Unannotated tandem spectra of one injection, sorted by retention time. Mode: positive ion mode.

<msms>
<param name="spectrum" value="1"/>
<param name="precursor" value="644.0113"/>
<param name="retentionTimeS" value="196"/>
<masses>644.013 637.977 603.025 602.020 599.952 582.025 562.005 540.003 529.156 521.998 518.017 455.990 393.956 373.952 331.954 325.013 237.096 105.985</masses>
<heights>43 9 15 100 4 15 10 13 4 6 6 8 6 6 4 4 4 4</heights>
</msms>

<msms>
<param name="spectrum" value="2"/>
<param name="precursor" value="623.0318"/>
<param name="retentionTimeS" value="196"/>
<masses>623.032 558.016 541.009 540.006 478.985 477.989 475.994 457.983 455.987 415.973 413.976 395.969 393.971 353.956 351.960 331.954 290.928 289.943</masses>
<heights>100 32 11 93 4 34 20 5 16 11 12 4 20 4 8 9 4 7</heights>
</msms>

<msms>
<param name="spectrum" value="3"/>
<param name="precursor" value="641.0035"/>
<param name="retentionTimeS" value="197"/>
<masses>641.002 637.978 622.015 604.040 603.378 603.027 602.023 582.016 518.997 518.003 418.824 331.214 328.989 290.985 139.053</masses>
<heights>17 3 3 3 2 19 100 4 3 9 2 3 2 2 2</heights>
</msms>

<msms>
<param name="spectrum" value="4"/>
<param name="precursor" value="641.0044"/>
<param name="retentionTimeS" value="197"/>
<masses>641.007 622.027 603.018 602.021 583.026 582.015 541.998 540.011 538.999 518.006 457.993 455.998 420.891</masses>
<heights>9 6 17 100 3 7 2 8 3 7 2 5 2</heights>
</msms>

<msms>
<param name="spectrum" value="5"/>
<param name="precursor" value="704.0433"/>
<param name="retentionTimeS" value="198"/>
<masses>698.014 685.970 679.979 645.015 644.007 602.023 582.025 526.767 511.281 474.899 470.826 461.346 415.018 398.998 390.784 374.116 344.389 166.020</masses>
<heights>5 11 5 25 100 30 9 4 4 6 8 5 5 6 4 5 4 5</heights>
</msms>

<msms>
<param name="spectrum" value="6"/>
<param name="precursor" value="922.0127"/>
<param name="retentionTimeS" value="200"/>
<masses>922.015 789.990 773.799 618.742 616.666 589.881 555.769 545.742 506.833 491.405 455.064 355.088 312.918 305.177 301.024 203.023 162.997 143.122</masses>
<heights>100 8 5 5 5 5 6 7 7 6 5 6 5 11 7 6 5 7</heights>
</msms>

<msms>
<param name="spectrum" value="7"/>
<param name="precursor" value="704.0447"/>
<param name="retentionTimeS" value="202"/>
<masses>685.992 645.008 644.008 643.890 622.029 603.013 602.037 582.016 531.883 492.898 331.237 172.022</masses>
<heights>6 17 100 4 6 5 20 6 4 4 5 5</heights>
</msms>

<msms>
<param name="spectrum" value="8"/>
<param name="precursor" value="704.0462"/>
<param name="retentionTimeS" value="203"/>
<masses>685.981 677.992 667.352 645.015 644.012 623.065 622.017 612.616 606.920 602.023 582.021 488.251 393.972 333.182 309.008 269.895 223.055 152.980</masses>
<heights>11 7 6 21 100 6 11 7 6 30 11 6 9 6 6 6 7 6</heights>
</msms>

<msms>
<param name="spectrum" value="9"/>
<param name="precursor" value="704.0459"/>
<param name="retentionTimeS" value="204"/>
<masses>677.977 645.023 644.007 622.043 603.029 602.022 582.017 540.020 507.158 475.773 473.157 387.896 386.982 319.007 310.961 299.001 153.019 102.974</masses>
<heights>4 8 100 6 9 24 7 5 4 4 5 4 4 4 5 5 5 5</heights>
</msms>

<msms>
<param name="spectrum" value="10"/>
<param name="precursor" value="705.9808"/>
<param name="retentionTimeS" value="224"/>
<masses>705.989 685.960 659.965 657.984 646.027 645.015 644.013 637.968 622.023 603.087 603.040 602.029 597.957 583.221 582.008 517.999 337.212 235.019</masses>
<heights>53 6 7 10 6 19 100 6 8 7 11 26 6 6 6 6 9 6</heights>
</msms>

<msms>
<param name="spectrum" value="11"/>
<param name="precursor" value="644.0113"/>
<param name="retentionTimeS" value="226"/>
<masses>644.003 639.978 637.985 603.017 602.021 582.016 562.015 541.994 540.002 520.007 517.993 499.980 477.998 457.985 455.982 353.964 125.999 101.073</masses>
<heights>43 7 6 16 100 8 5 6 6 5 7 5 8 10 7 5 7 5</heights>
</msms>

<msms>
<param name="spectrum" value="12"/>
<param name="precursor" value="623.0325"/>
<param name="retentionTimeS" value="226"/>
<masses>623.031 559.017 558.017 541.009 540.006 478.988 477.988 475.993 457.987 455.987 415.971 413.978 395.964 393.970 353.955 351.959 331.952 289.942</masses>
<heights>100 4 30 11 98 5 36 21 5 17 12 11 4 20 4 7 11 5</heights>
</msms>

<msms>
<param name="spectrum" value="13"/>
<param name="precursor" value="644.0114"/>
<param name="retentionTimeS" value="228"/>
<masses>644.006 639.962 637.971 604.019 603.015 602.021 582.007 561.999 540.015 538.006 517.995 455.990 413.972 403.016 337.206 321.007 311.939 258.934</masses>
<heights>60 5 9 5 13 100 7 9 8 7 9 6 5 6 5 6 5 6</heights>
</msms>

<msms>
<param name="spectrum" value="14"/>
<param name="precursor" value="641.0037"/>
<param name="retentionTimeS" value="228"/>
<masses>641.006 635.987 603.032 602.023 601.948 582.029 540.981 540.005 538.008 518.003 457.004 430.928 349.006 337.198 310.939 248.987 233.006 172.031</masses>
<heights>11 3 10 100 7 5 3 7 3 4 4 3 3 6 3 4 3 3</heights>
</msms>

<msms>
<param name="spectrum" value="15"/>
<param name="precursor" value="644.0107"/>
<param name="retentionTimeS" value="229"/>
<masses>644.011 641.014 637.985 619.964 617.970 603.036 602.023 563.017 540.001 539.024 519.005 518.001 477.997 435.979 393.966 351.955 337.216 161.098</masses>
<heights>64 10 10 9 6 15 100 6 9 6 5 9 6 4 7 4 4 5</heights>
</msms>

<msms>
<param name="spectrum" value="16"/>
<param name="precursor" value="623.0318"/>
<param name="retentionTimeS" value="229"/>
<masses>623.031 559.021 558.017 541.006 540.005 478.987 477.989 475.992 457.982 455.987 415.971 413.977 393.970 351.959 331.953 329.957 289.943 287.947</masses>
<heights>100 4 33 11 97 5 36 22 5 20 13 13 21 7 10 5 6 4</heights>
</msms>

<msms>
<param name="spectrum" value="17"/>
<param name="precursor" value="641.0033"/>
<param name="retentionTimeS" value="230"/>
<masses>641.004 603.986 603.023 602.021 582.034 572.015 556.977 552.135 539.994 538.018 518.005 498.994 479.984 447.214 441.179 434.973 403.009 277.082</masses>
<heights>16 4 18 100 12 4 4 4 7 12 10 4 4 4 4 4 4 4</heights>
</msms>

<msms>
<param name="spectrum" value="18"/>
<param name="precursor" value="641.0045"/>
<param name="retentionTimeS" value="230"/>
<masses>641.001 623.035 603.026 602.021 597.976 582.018 562.012 545.352 542.000 541.011 540.003 518.004 477.983 455.964 388.052 384.830 353.124 205.034</masses>
<heights>11 5 13 100 3 4 4 3 3 3 12 5 4 5 3 3 3 4</heights>
</msms>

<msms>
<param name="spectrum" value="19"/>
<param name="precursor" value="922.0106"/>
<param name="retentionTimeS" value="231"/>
<masses>922.011 654.225 644.022 639.438 622.018 605.123 549.096 517.391 491.103 327.276 301.188 235.044 129.048</masses>
<heights>100 5 12 6 6 6 5 7 7 7 5 5 5</heights>
</msms>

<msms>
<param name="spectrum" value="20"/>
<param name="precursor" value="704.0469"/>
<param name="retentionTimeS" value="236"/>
<masses>679.970 646.015 645.016 644.008 622.013 619.248 602.025 599.944 582.021 559.966 393.065 357.156 351.966 339.217 310.751 274.909 264.934 138.091</masses>
<heights>11 14 10 100 12 7 11 6 6 8 7 7 8 7 6 8 6 6</heights>
</msms>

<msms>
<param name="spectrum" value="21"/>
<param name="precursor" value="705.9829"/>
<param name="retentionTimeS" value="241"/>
<masses>705.989 685.987 665.922 660.968 645.013 644.940 644.010 622.032 604.056 602.974 602.011 582.008 526.873 494.953 438.009 397.052 386.195 191.061</masses>
<heights>30 11 6 7 19 6 100 11 10 8 19 5 5 7 6 9 6 8</heights>
</msms>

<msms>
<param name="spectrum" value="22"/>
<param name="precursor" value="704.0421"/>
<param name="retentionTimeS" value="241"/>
<masses>685.974 645.004 644.012 641.530 635.091 622.038 610.099 603.031 602.036 584.152 456.776 436.906 408.938 364.240 325.206 240.952 166.090 141.090</masses>
<heights>11 23 100 7 7 6 6 11 21 6 7 9 6 6 7 6 8 6</heights>
</msms>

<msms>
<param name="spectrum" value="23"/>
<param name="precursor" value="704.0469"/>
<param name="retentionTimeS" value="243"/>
<masses>645.020 644.010 621.265 603.030 602.020 597.958 525.947 475.984 431.836 423.791 387.928 373.945 337.222 243.073 242.172 176.060 176.020</masses>
<heights>27 100 5 5 14 7 7 7 6 5 6 7 5 5 5 6 5</heights>
</msms>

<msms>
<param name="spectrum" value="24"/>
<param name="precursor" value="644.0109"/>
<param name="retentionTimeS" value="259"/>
<masses>644.010 642.004 640.987 639.970 603.027 602.022 601.936 582.012 562.012 519.005 517.996 497.986 456.967 455.991 395.017 311.000 204.978 125.994</masses>
<heights>51 6 6 6 18 100 6 14 13 9 7 7 6 6 6 6 5 6</heights>
</msms>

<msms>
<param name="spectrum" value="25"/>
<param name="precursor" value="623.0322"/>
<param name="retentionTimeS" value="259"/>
<masses>623.032 559.021 558.015 541.009 540.006 478.985 477.989 475.992 457.985 455.988 415.970 413.977 393.971 373.966 351.959 331.955 329.956 289.944</masses>
<heights>98 5 32 11 100 5 37 22 6 17 14 14 22 4 9 10 4 4</heights>
</msms>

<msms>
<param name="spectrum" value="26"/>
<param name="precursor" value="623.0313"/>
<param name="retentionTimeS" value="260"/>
<masses>623.033 558.016 541.009 540.006 478.986 477.989 475.993 457.981 455.987 415.972 413.976 393.969 353.956 351.960 331.954 329.957 290.927 289.943</masses>
<heights>99 32 12 100 5 40 24 8 20 16 14 23 5 9 13 5 4 10</heights>
</msms>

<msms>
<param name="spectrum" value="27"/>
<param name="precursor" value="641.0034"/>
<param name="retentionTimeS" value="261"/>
<masses>641.000 637.971 630.970 622.025 619.975 603.019 602.949 602.887 602.021 582.021 540.006 520.004 518.006 477.984 393.974 350.938 232.832 185.018</masses>
<heights>14 3 3 5 3 20 5 4 100 4 10 4 5 3 5 3 3 3</heights>
</msms>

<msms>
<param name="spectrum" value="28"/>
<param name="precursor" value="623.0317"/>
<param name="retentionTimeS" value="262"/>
<masses>623.033 558.015 541.006 540.006 477.988 475.993 457.985 455.987 415.970 413.976 395.966 393.970 373.966 353.955 351.960 331.952 290.926 289.943</masses>
<heights>92 32 11 100 36 24 7 21 15 14 5 21 5 6 9 11 5 7</heights>
</msms>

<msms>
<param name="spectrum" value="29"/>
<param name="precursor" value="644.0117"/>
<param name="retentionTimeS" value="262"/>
<masses>644.010 622.030 617.987 603.026 602.022 582.009 542.005 518.009 514.746 483.228 415.973 393.970 359.181 248.981 227.960 191.955 134.934 127.990</masses>
<heights>66 10 7 19 100 6 6 6 6 5 5 10 5 7 6 6 5 6</heights>
</msms>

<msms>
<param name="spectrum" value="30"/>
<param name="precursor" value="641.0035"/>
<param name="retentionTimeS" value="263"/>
<masses>641.011 622.019 617.073 603.024 602.019 601.927 582.026 562.770 546.956 540.000 518.006 504.161 475.984 373.961 321.957 290.982 288.119 280.043</masses>
<heights>4 7 4 10 100 4 8 4 4 8 5 3 3 5 4 4 3 5</heights>
</msms>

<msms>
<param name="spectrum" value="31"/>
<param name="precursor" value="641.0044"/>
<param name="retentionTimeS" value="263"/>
<masses>641.009 637.974 603.033 602.022 584.013 582.021 555.040 542.007 540.004 538.022 519.991 477.990 468.085 339.045 338.209 319.993 223.038 184.807</masses>
<heights>9 3 16 100 3 11 3 3 7 4 4 3 3 3 4 4 3 3</heights>
</msms>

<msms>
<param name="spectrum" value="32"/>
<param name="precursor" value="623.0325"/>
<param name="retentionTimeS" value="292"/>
<masses>623.032 558.016 541.009 540.005 478.989 477.989 475.993 457.982 455.987 415.970 413.976 393.971 353.955 351.960 331.953 289.943 287.948 269.937</masses>
<heights>94 32 12 100 4 35 23 6 21 15 14 20 5 8 11 8 5 5</heights>
</msms>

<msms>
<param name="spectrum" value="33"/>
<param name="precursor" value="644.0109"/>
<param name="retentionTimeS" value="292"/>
<masses>644.012 604.027 603.031 602.021 601.964 541.995 540.024 517.964 505.065 434.987 392.845 360.909 352.022 340.087 336.981 287.982 213.044 139.001</masses>
<heights>100 14 16 92 10 12 9 9 7 7 7 8 7 6 7 9 7 7</heights>
</msms>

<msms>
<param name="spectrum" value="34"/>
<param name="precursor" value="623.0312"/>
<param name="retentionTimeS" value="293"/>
<masses>623.032 558.016 541.009 540.006 477.988 475.993 457.983 455.987 415.972 413.976 393.970 353.955 351.962 331.954 329.956 289.943 287.948 269.938</masses>
<heights>98 36 12 100 39 23 6 21 16 16 23 6 10 13 5 7 5 5</heights>
</msms>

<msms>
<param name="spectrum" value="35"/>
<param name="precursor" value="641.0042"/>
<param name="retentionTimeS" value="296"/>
<masses>641.001 631.487 604.034 603.022 602.024 582.009 555.925 531.044 488.977 477.795 456.122 413.991 393.968 342.840 308.928 266.927 175.124 168.005</masses>
<heights>7 4 4 16 100 10 4 4 3 4 3 5 3 4 4 3 4 4</heights>
</msms>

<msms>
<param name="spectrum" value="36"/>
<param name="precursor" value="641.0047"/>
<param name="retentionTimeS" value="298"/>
<masses>641.004 631.003 622.020 603.028 602.020 601.931 582.017 539.998 538.025 518.010 455.995 433.980 373.968 362.112 316.997 288.020 231.135 140.071</masses>
<heights>11 5 4 18 100 6 7 6 5 5 6 4 4 4 6 4 4 5</heights>
</msms>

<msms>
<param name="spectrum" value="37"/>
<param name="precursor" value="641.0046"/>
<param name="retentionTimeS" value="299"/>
<masses>639.215 622.043 607.318 603.024 602.022 583.015 582.025 562.014 538.016 502.001 477.989 455.984 434.681 301.169 268.927 157.028 155.014 134.999</masses>
<heights>6 7 7 23 100 8 14 7 6 7 6 8 7 6 9 9 7 9</heights>
</msms>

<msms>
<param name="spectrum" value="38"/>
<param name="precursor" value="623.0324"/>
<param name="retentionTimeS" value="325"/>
<masses>623.032 558.017 541.010 540.006 478.987 477.989 475.994 457.983 455.988 415.973 413.977 395.966 393.970 353.955 351.959 331.953 289.943 287.948</masses>
<heights>90 36 11 100 5 37 22 8 23 16 15 6 23 5 8 13 7 6</heights>
</msms>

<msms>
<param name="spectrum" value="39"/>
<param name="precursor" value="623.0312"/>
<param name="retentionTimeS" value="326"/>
<masses>623.033 558.018 541.006 540.005 478.988 477.990 475.994 457.983 455.987 415.973 413.978 395.967 393.970 373.962 351.959 331.952 289.944 269.936</masses>
<heights>84 33 11 100 5 41 21 6 18 14 14 5 23 5 9 13 6 6</heights>
</msms>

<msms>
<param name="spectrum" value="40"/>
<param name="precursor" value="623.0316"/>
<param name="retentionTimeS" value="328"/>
<masses>623.032 558.016 541.008 540.006 477.988 475.993 457.984 455.987 415.974 413.976 395.965 393.969 373.966 353.955 351.960 331.953 329.958 289.944</masses>
<heights>95 33 12 100 41 25 7 22 13 15 5 24 5 5 9 12 5 8</heights>
</msms>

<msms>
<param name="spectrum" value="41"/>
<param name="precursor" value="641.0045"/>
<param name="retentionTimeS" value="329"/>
<masses>641.005 603.023 602.022 563.033 541.706 540.005 456.990 387.232 337.993 227.957 202.126 175.037 135.081 116.908</masses>
<heights>30 23 100 12 11 10 9 12 13 9 10 12 13 10</heights>
</msms>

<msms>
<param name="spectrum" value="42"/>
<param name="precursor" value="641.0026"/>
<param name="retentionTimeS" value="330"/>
<masses>622.022 617.962 609.307 603.027 602.023 582.013 543.056 518.016 512.159 457.979 455.996 347.346 335.949 328.072 318.999 161.021 142.951 120.988</masses>
<heights>8 10 8 17 100 20 10 21 11 13 11 8 8 8 11 10 9 9</heights>
</msms>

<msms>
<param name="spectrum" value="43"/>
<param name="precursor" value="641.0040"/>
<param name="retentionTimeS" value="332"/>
<masses>641.000 603.026 602.014 600.523 590.985 589.241 540.010 536.013 532.044 519.018 501.684 495.160 448.795 424.094 323.059 303.121 294.870 270.175</masses>
<heights>15 17 100 9 10 8 13 8 8 8 8 8 8 13 9 8 8 9</heights>
</msms>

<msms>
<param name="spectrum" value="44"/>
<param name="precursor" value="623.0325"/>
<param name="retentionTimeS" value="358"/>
<masses>623.032 558.018 541.010 540.006 477.990 475.994 457.984 455.988 415.972 413.975 395.964 393.971 353.951 351.961 333.948 331.953 289.943 125.991</masses>
<heights>91 34 12 100 42 25 10 16 15 15 5 24 6 8 5 13 7 5</heights>
</msms>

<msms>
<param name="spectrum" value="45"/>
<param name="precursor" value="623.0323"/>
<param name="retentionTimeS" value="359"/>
<masses>623.032 558.015 541.010 540.006 477.989 475.994 457.983 455.988 415.973 413.977 393.969 353.954 351.960 333.947 331.954 289.943 287.948 269.935</masses>
<heights>94 35 13 100 39 22 8 23 14 15 27 6 9 5 12 8 6 5</heights>
</msms>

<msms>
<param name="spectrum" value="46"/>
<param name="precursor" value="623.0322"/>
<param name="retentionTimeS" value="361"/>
<masses>623.032 559.019 558.017 541.008 540.006 477.990 475.993 457.982 455.987 415.971 413.978 395.965 393.970 391.978 373.964 351.959 331.954 289.943</masses>
<heights>90 5 34 12 100 41 24 7 19 13 16 5 24 5 5 10 14 7</heights>
</msms>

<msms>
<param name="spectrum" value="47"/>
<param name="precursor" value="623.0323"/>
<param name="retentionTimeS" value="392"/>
<masses>623.034 558.018 541.010 540.007 478.987 477.991 475.996 457.986 455.987 415.972 413.978 393.970 373.964 353.957 351.958 331.955 289.944 269.938</masses>
<heights>89 34 11 100 6 40 25 7 20 14 16 24 5 6 10 15 7 5</heights>
</msms>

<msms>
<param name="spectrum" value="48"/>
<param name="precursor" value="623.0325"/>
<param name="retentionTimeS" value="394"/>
<masses>623.031 558.017 541.010 540.006 477.990 475.995 457.984 455.986 415.973 413.977 393.970 353.955 351.962 333.950 331.957 329.960 290.928 289.943</masses>
<heights>81 36 12 100 37 24 6 19 15 16 24 5 8 5 9 5 5 5</heights>
</msms>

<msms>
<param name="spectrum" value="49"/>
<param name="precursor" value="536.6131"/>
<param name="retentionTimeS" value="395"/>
<masses>536.609 351.177 312.371 252.112</masses>
<heights>100 4 4 3</heights>
</msms>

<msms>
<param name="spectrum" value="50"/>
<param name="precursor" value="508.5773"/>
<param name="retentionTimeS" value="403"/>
<masses>508.579 506.560 425.820 367.822 326.988 316.996 302.217 284.325 276.166 265.819 257.307 254.139 242.950 208.860 188.059</masses>
<heights>100 5 5 5 7 4 5 6 5 5 5 5 5 5 6</heights>
</msms>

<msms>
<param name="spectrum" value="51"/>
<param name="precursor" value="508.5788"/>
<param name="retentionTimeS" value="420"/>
<masses>508.581 425.825 339.212 334.823 317.006 256.295 166.915 149.119</masses>
<heights>100 3 3 3 3 11 4 4</heights>
</msms>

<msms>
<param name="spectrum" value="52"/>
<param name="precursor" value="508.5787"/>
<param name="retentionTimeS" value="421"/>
<masses>508.581 446.798 285.331 284.326 284.195 269.109 256.302 249.081 207.097 138.133 104.073 95.093</masses>
<heights>100 3 2 8 3 3 7 3 2 3 3 4</heights>
</msms>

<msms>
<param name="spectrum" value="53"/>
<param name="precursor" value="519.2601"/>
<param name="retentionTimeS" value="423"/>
<masses>519.260 415.121 363.182 307.102 270.320 251.047 172.113</masses>
<heights>100 4 6 10 4 7 5</heights>
</msms>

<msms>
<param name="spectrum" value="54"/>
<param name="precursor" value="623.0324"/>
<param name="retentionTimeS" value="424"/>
<masses>623.032 558.017 541.008 540.006 477.989 475.992 457.983 455.986 415.972 413.977 393.970 353.954 351.960 331.955 291.938 289.945 287.947 269.938</masses>
<heights>94 35 15 100 43 28 6 26 13 16 25 5 10 11 5 7 5 6</heights>
</msms>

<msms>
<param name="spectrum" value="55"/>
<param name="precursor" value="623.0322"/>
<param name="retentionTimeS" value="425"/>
<masses>623.031 558.018 541.009 540.006 478.989 477.989 475.995 457.984 455.987 415.972 413.977 393.969 353.956 351.960 331.954 290.925 289.942 287.949</masses>
<heights>94 32 14 100 5 35 24 6 21 17 20 25 5 9 12 5 7 5</heights>
</msms>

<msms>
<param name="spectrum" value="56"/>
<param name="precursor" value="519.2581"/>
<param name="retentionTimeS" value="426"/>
<masses>519.263 363.177 340.967 317.243 307.058 302.201 251.049 239.160 123.043</masses>
<heights>100 7 3 3 3 4 4 4 5</heights>
</msms>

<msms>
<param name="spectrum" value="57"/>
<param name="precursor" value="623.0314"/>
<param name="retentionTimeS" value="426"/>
<masses>623.033 558.018 541.010 540.006 477.989 475.993 457.983 455.988 415.971 413.977 393.970 351.961 331.952 329.961 291.938 290.929 289.941 269.937</masses>
<heights>93 32 11 100 37 27 7 22 15 14 24 9 14 5 5 5 7 5</heights>
</msms>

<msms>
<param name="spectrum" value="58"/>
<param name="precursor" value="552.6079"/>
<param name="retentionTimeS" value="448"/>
<masses>552.607 550.597 496.354 448.254 364.008 278.241 275.213 267.274 267.263 247.036 185.039 167.107 162.138 138.050 128.949</masses>
<heights>100 60 5 5 7 6 5 11 8 5 5 8 7 7 5</heights>
</msms>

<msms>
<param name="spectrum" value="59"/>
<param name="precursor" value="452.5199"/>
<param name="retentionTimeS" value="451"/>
<masses>452.520 284.329 200.241 163.148</masses>
<heights>100 4 10 4</heights>
</msms>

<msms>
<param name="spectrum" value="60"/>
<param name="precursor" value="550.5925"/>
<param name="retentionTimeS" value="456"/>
<masses>550.596 548.576 547.983 534.583 494.021 331.982 326.371 300.321 285.335 284.337 268.263 267.269 262.253 240.271 239.238 189.150 142.949 95.091</masses>
<heights>100 6 5 5 5 6 5 5 6 14 8 27 6 6 11 5 5 6</heights>
</msms>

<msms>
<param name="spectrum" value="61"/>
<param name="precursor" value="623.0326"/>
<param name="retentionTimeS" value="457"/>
<masses>623.032 558.017 541.008 540.006 478.988 477.989 475.993 457.981 455.988 415.971 413.975 393.970 351.959 333.948 331.954 289.942 287.947 269.937</masses>
<heights>95 35 12 100 5 44 25 8 22 15 13 25 7 5 12 6 5 5</heights>
</msms>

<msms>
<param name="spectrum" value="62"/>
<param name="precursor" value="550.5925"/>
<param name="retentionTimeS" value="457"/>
<masses>550.587 548.587 532.164 507.285 355.072 299.337 296.335 284.329 278.245 272.296 268.276 267.267 187.115 100.109 97.107 95.089</masses>
<heights>100 6 3 3 4 3 9 5 4 4 6 9 4 3 7 4</heights>
</msms>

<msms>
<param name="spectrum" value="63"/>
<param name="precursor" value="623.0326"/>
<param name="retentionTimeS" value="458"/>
<masses>623.031 559.021 558.018 541.008 540.006 478.987 477.988 475.992 457.979 455.986 415.972 413.977 395.967 393.972 351.957 331.954 291.937 289.942</masses>
<heights>94 5 35 12 100 6 42 22 8 20 16 17 5 27 10 11 5 7</heights>
</msms>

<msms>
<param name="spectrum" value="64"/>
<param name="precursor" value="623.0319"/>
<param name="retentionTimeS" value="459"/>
<masses>623.031 558.016 541.009 540.005 477.988 475.994 457.981 455.987 415.972 413.976 393.970 373.962 353.956 351.961 331.955 329.959 291.940 289.942</masses>
<heights>93 33 11 100 42 22 7 19 14 14 21 5 4 9 10 4 6 6</heights>
</msms>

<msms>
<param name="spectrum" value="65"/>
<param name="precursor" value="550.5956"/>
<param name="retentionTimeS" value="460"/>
<masses>550.593 548.613 534.590 411.116 325.089 298.315 297.312 296.325 285.336 284.334 282.315 269.281 268.259 267.266 259.194 239.088 223.061 193.018</masses>
<heights>100 8 18 5 4 4 5 5 7 9 8 5 4 25 5 5 6 5</heights>
</msms>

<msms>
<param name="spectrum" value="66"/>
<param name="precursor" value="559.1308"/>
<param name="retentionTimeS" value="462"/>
<masses>559.133 361.031 358.067 357.065 355.070 302.055 301.210 301.056 300.076 299.064 287.011 286.008 285.010 229.036 227.041 226.042 225.046 223.064</masses>
<heights>100 2 2 5 2 2 2 5 2 3 2 2 5 2 5 2 4 3</heights>
</msms>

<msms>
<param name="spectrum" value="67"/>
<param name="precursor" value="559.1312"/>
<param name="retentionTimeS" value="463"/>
<masses>559.133 358.065 357.067 355.070 305.017 302.062 301.060 300.061 299.064 288.007 287.005 286.016 285.028 227.043 226.049 225.042 224.065 223.063</masses>
<heights>100 1 4 2 2 2 6 4 4 2 4 2 2 7 3 5 3 3</heights>
</msms>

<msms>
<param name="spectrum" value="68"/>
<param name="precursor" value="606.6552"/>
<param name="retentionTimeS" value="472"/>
<masses>606.653 604.694 440.254 423.280 365.223 352.395 341.314 340.402 324.364 323.315 296.301 284.333 267.268 200.203 155.107 149.133 127.110 109.104</masses>
<heights>100 4 5 5 6 10 5 7 5 6 4 6 4 5 7 5 5 5</heights>
</msms>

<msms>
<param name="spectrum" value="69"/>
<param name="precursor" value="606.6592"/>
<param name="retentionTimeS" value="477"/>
<masses>606.655 604.663 503.203 356.390 342.885 340.387 324.322 323.333 323.307 321.310 296.270 284.321 280.312 261.141 173.087 164.079 155.010 119.081</masses>
<heights>100 3 3 6 3 5 5 4 3 3 4 6 3 4 3 3 5 6</heights>
</msms>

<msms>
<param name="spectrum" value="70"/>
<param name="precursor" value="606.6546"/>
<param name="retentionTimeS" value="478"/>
<masses>606.653 604.645 590.658 507.369 383.248 365.227 341.293 325.203 323.328 300.321 284.328 268.264 267.270 219.225 151.148 140.072 125.129 109.106</masses>
<heights>100 9 7 12 5 6 6 4 9 4 6 4 5 4 5 5 5 4</heights>
</msms>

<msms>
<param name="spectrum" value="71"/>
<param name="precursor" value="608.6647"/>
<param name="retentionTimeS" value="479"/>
<masses>608.668 606.655 590.654 467.382 452.255 366.405 352.391 352.355 323.337 319.234 310.346 309.111 296.334 291.171 213.111 175.147 131.091 102.058</masses>
<heights>63 100 5 3 3 4 3 3 6 3 5 3 7 4 3 4 3 4</heights>
</msms>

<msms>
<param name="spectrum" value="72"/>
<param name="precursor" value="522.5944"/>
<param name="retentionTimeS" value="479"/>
<masses>522.590 520.584 420.680 357.072 296.326 284.332 279.120 277.212 268.300 239.245 221.152 193.191</masses>
<heights>100 11 5 4 8 13 4 7 7 4 4 5</heights>
</msms>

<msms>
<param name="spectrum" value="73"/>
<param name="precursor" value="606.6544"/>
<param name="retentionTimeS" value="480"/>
<masses>606.652 604.624 505.320 437.197 383.240 353.399 352.389 340.383 338.384 323.321 309.110 277.220 267.271 253.081 242.155 227.125 124.119 113.070</masses>
<heights>100 3 3 4 3 3 6 6 4 7 4 4 9 3 4 3 4 4</heights>
</msms>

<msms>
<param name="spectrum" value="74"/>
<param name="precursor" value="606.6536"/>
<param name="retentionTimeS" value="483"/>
<masses>606.656 604.644 507.367 450.510 403.273 352.391 340.397 326.378 299.321 298.311 292.933 284.333 269.122 267.266 251.091 161.139 156.954 95.086</masses>
<heights>100 4 3 3 2 8 3 2 3 3 2 2 2 5 2 3 3 3</heights>
</msms>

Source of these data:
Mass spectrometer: maXis
Run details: run type: blank; method: C18 reverse phase, ESI positive, maXis Q-TOF
Study: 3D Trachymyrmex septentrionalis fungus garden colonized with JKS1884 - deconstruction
